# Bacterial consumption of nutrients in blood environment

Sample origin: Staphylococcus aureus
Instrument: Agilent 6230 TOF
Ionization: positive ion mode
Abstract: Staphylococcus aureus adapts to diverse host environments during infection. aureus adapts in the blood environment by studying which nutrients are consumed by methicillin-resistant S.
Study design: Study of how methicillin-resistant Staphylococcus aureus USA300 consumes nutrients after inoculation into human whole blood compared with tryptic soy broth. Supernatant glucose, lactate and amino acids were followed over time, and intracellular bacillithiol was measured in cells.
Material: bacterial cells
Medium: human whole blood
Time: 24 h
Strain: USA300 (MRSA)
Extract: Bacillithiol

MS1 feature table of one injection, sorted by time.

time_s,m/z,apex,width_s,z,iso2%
1377,281.135,1.5e4,38,-,-
1378,228.099,3.2e4,60,-,-
1378,263.094,2.2e4,117,-,-
1378,337.055,1.4e4,38,-,-
1378,199.079,1.1e4,9,-,-
1378,147.001,9.6e3,19,-,-
1379,285.113,1.5e4,5,-,-
1379,240.125,1.1e4,81,-,-
1379,176.043,1.0e4,115,-,-
1379,325.159,9.4e3,11,-,-
1379,266.112,9.0e3,4,-,-
1380,170.074,1.5e4,94,-,-
1380,262.100,1.4e4,23,-,-
1381,204.125,9.7e3,183,-,-
1381,264.110,8.4e3,23,-,-
1382,235.116,1.9e4,19,-,-
1383,246.123,1.6e4,23,-,-
1383,310.193,1.1e4,10,-,-
1384,235.122,2.0e4,21,-,-
1384,200.031,1.5e4,6,-,-
1384,266.108,8.8e3,11,-,-
1385,232.107,1.8e4,110,-,-
1385,233.081,1.7e4,18,-,-
1385,254.115,9.7e3,11,-,-
1385,224.105,9.1e3,42,-,-
1385,316.978,8.2e3,32,-,-
1386,182.099,2.3e4,36,-,-
1386,168.093,1.9e4,10,-,-
1386,236.121,1.3e4,8,-,-
1386,189.062,9.0e3,12,-,-
1387,248.082,1.4e4,5,-,-
1387,153.074,1.1e4,224,-,-
1389,142.067,1.1e4,9,-,-
1391,369.197,8.0e3,21,-,-
1392,240.124,1.0e4,17,-,-
1393,104.060,8.6e3,7,-,-
1394,279.130,1.7e4,18,-,-
1394,327.139,1.6e4,7,-,-
1394,268.125,1.1e4,68,-,-
1394,254.112,9.8e3,10,-,-
1395,182.097,2.1e4,9,-,-
1395,322.184,1.6e4,28,-,-
1395,199.083,1.1e4,18,-,-
1396,175.040,9.5e3,14,-,-
1398,295.207,2.1e4,21,-,-
1398,248.090,1.4e4,9,-,-
1399,132.079,3.2e4,30,-,-
1399,159.012,2.0e4,6,-,-
1399,351.181,8.1e3,13,-,-
1400,280.161,1.1e4,10,-,-
1401,279.122,1.6e4,8,-,-
1402,236.122,1.3e4,14,-,-
1402,264.113,8.2e3,9,-,-
1404,327.133,1.5e4,18,-,-
1404,254.116,1.0e4,17,-,-
1406,246.067,2.3e4,9,-,-
1406,302.974,1.0e4,9,-,-
1407,132.081,2.9e4,7,-,-
1407,213.103,2.0e4,20,-,-
1408,322.190,1.6e4,19,-,-
1408,266.112,9.1e3,31,-,-
1409,305.120,1.3e4,73,-,-
1410,337.053,1.3e4,27,-,-
1410,252.990,9.4e3,34,-,-
1410,175.033,8.9e3,10,-,-
1411,270.115,1.2e4,12,-,-
1413,92.067,1.5e4,17,-,-
1414,112.549,1.5e4,11,-,-
1414,262.098,1.4e4,27,-,-
1414,189.062,8.7e3,18,-,-
1415,195.082,4.2e4,16,-,-
1416,278.200,1.8e4,35,-,-
1417,104.105,1.4e4,133,-,-
1417,262.102,1.4e4,10,-,-
1417,224.110,8.1e3,12,-,-
1418,246.067,2.3e4,12,-,-
1419,248.083,1.4e4,10,-,-
1419,280.160,1.2e4,6,-,-
1420,191.549,8.2e3,14,-,-
1421,104.059,9.6e3,34,-,-
1421,219.126,8.6e3,9,-,-
1422,216.090,1.0e4,6,-,-
1423,233.082,1.8e4,31,-,-
1423,279.124,1.6e4,5,-,-
1423,200.029,1.5e4,7,-,-
1424,189.064,9.9e3,17,-,-
1425,246.123,1.5e4,11,-,-
1425,175.042,9.0e3,6,-,-
1426,323.160,9.8e3,11,-,-
1427,205.057,1.7e4,29,-,-
1429,192.071,1.4e4,23,-,-
